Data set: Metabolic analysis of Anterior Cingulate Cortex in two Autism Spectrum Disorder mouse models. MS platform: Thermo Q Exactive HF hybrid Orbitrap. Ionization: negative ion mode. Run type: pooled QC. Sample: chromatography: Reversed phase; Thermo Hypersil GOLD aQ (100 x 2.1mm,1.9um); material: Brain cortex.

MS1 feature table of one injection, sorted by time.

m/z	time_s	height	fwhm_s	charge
332.863	32	1.4e5	2	-
153.924	32	1.3e5	2	-
236.250	32	1.2e5	2	-
335.975	32	1.0e5	1	-
138.020	32	9.1e4	2	-
113.036	32	8.6e4	6	-
224.954	32	8.2e4	25	-
435.883	32	8.6e4	5	-
117.929	33	9.3e5	3	1
232.870	33	8.4e5	3	-
211.920	33	5.6e5	6	-
161.936	33	5.6e5	3	-
409.830	33	5.5e5	3	-
410.828	33	5.2e5	3	-
204.943	33	4.5e5	3	-
114.934	33	3.9e5	9	-
142.925	33	3.7e5	3	-
162.931	33	3.4e5	34	-
101.934	33	3.0e5	3	-
156.945	33	2.4e5	4	-
203.946	33	2.2e5	3	-
118.927	33	2.1e5	7	-
408.832	33	2.0e5	3	-
411.826	33	1.9e5	3	-
272.939	33	1.8e5	3	-
353.944	33	1.7e5	5	-
117.926	33	1.7e5	4	-
217.004	33	1.5e5	37	-
114.950	33	1.2e5	5	-
141.929	33	9.4e4	4	-
229.931	33	1.6e5	31	-
257.925	34	2.0e5	33	-
135.046	36	1.3e5	37	-
112.052	36	8.3e4	37	-
146.025	37	6.1e5	27	-
235.905	38	1.9e5	1	-
235.910	39	3.0e5	2	-
235.906	41	2.4e5	2	-
234.908	41	1.6e5	3	-
236.967	41	8.4e4	2	-
236.039	41	2.8e5	4	-
235.041	41	1.9e5	3	-
204.031	42	2.5e5	36	-
235.912	42	1.9e5	2	-
237.977	42	1.9e5	2	-
234.914	42	1.4e5	2	-
236.043	43	2.0e5	1	-
235.044	43	1.4e5	2	-
127.077	44	9.3e4	37	-
236.036	44	1.9e5	1	-
235.038	44	1.3e5	1	-
235.912	46	1.4e5	3	-
234.915	46	1.0e5	1	-
253.218	48	1.0e5	34	-
235.963	48	9.8e4	2	-
237.978	49	1.4e5	6	-
234.914	50	1.4e5	9	-
172.958	50	8.3e4	35	-
235.912	51	1.5e5	3	-
151.040	52	1.2e5	37	-
130.088	53	8.7e4	34	-
236.036	54	1.5e5	2	-
185.155	54	1.0e5	36	-
171.021	55	1.4e5	35	-
280.237	55	1.5e5	34	-
137.025	55	1.0e5	37	-
127.052	56	8.5e4	33	-
235.905	57	2.1e5	2	-
229.026	58	1.1e5	33	1
285.889	59	8.3e4	35	-
281.249	59	7.9e5	742	-
234.908	59	1.5e5	2	-
241.218	59	9.2e4	33	-
187.010	59	8.9e4	25	-
116.952	59	8.4e4	6	-
223.083	60	1.7e5	34	1
285.272	60	1.3e5	34	-
171.140	61	1.8e5	38	-
236.037	61	2.2e5	5	-
269.249	61	2.1e5	36	-
235.038	61	1.6e5	5	-
201.026	62	4.5e5	31	1
116.932	62	9.0e4	9	-
320.063	63	8.8e5	5	1
302.052	63	4.0e5	5	1
376.980	63	1.0e5	4	-
236.043	64	1.5e5	6	-
116.906	64	1.0e5	4	-
117.929	65	8.9e5	28	-
404.132	65	1.8e5	4	-
239.913	65	1.8e5	4	-
232.976	65	1.7e5	38	-
240.908	65	1.6e5	6	-
116.952	65	1.0e5	5	-
194.906	65	1.1e6	4	-
238.913	65	9.0e5	4	-
216.854	65	8.8e5	4	-
236.977	65	8.2e5	6	1
360.002	65	7.4e5	3	1
399.011	65	6.1e5	7	1
237.917	65	2.2e5	4	-
316.891	65	2.2e5	3	1
419.025	65	2.2e5	3	-
217.854	65	1.9e5	4	-
195.906	65	1.7e5	3	-
390.116	65	1.3e5	4	-
396.904	65	1.1e5	3	-
214.860	65	8.7e4	4	-
394.909	66	2.9e5	3	-
497.067	66	2.2e5	5	-
289.068	66	2.2e5	4	-
325.066	66	2.2e5	4	-
156.945	66	2.0e5	4	-
279.938	66	1.9e5	3	-
359.004	66	1.9e5	3	-
353.005	66	1.8e5	4	-
366.873	66	1.2e5	4	-
349.863	66	1.0e5	3	-
425.896	66	1.0e5	3	-
303.471	66	9.7e4	2	-
114.950	66	9.6e4	5	-
276.396	66	9.2e4	2	-
202.950	66	1.0e6	4	-
247.938	66	9.1e5	4	-
364.876	66	8.5e5	4	-
308.979	66	5.9e5	4	-
362.881	66	5.1e5	4	-
365.874	66	4.4e5	4	-
292.945	66	4.4e5	4	-
293.943	66	4.1e5	3	-
204.945	66	3.5e5	4	-
328.943	66	3.4e5	3	-
191.066	66	2.9e5	2	-
116.949	66	2.6e5	3	-
380.016	66	2.5e5	4	-
423.900	66	2.4e5	3	-
234.940	66	2.4e5	4	-
495.885	66	2.2e5	3	-
424.898	66	2.1e5	4	-
329.941	66	2.0e5	3	-
496.883	66	2.0e5	3	1
174.934	66	1.9e5	18	-
106.929	66	1.7e5	4	-
330.938	66	1.6e5	4	-
320.979	66	1.6e5	4	-
107.927	66	1.5e5	3	-
132.945	66	1.2e5	4	-
275.897	66	1.2e5	2	-
494.888	66	1.2e5	3	-
312.954	66	1.2e5	3	-
118.945	66	1.1e5	3	-
175.953	66	1.1e5	3	-
162.935	66	1.0e5	4	-
438.967	66	1.0e5	2	-
328.057	66	1.0e5	3	-
271.058	66	9.0e4	3	-
217.017	67	6.2e5	3	-
250.933	67	2.6e5	3	-
216.020	67	1.4e5	3	-
291.964	67	1.3e5	2	-
249.953	67	1.2e6	3	-
261.073	67	9.9e5	4	-
290.946	67	8.9e5	3	-
344.907	67	6.8e5	2	-
213.899	67	6.3e5	3	-
214.929	67	6.3e5	2	-
380.962	67	4.2e5	2	-
381.959	67	3.9e5	2	-
236.988	67	3.8e5	2	-
345.905	67	3.4e5	3	-
170.940	67	3.0e5	3	-
229.047	67	3.0e5	4	-
212.902	67	2.9e5	2	-
100.934	67	2.4e5	3	-
439.965	67	2.3e5	2	-
362.951	67	2.1e5	1	-
326.968	67	2.0e5	3	-
382.957	67	1.9e5	2	-
332.111	67	1.7e5	3	-
440.964	67	1.6e5	3	-
457.977	67	1.6e5	1	-
478.906	67	1.5e5	2	-
318.975	67	1.4e5	2	-
338.067	67	1.4e5	3	-
348.105	67	1.2e5	3	-
265.949	67	9.4e4	2	-
142.945	67	8.6e4	7	-
422.986	68	1.0e6	3	-
289.982	68	9.3e5	4	-
194.928	68	8.8e5	2	-
423.984	68	7.5e5	3	-
295.894	68	6.8e5	2	-
353.900	68	6.7e5	2	-
248.955	68	6.7e5	3	-
271.972	68	6.5e5	3	-
364.981	68	4.1e5	2	-
289.962	68	3.3e5	3	-
291.977	68	3.3e5	3	-
328.928	68	3.1e5	2	-
160.010	68	3.0e5	2	-
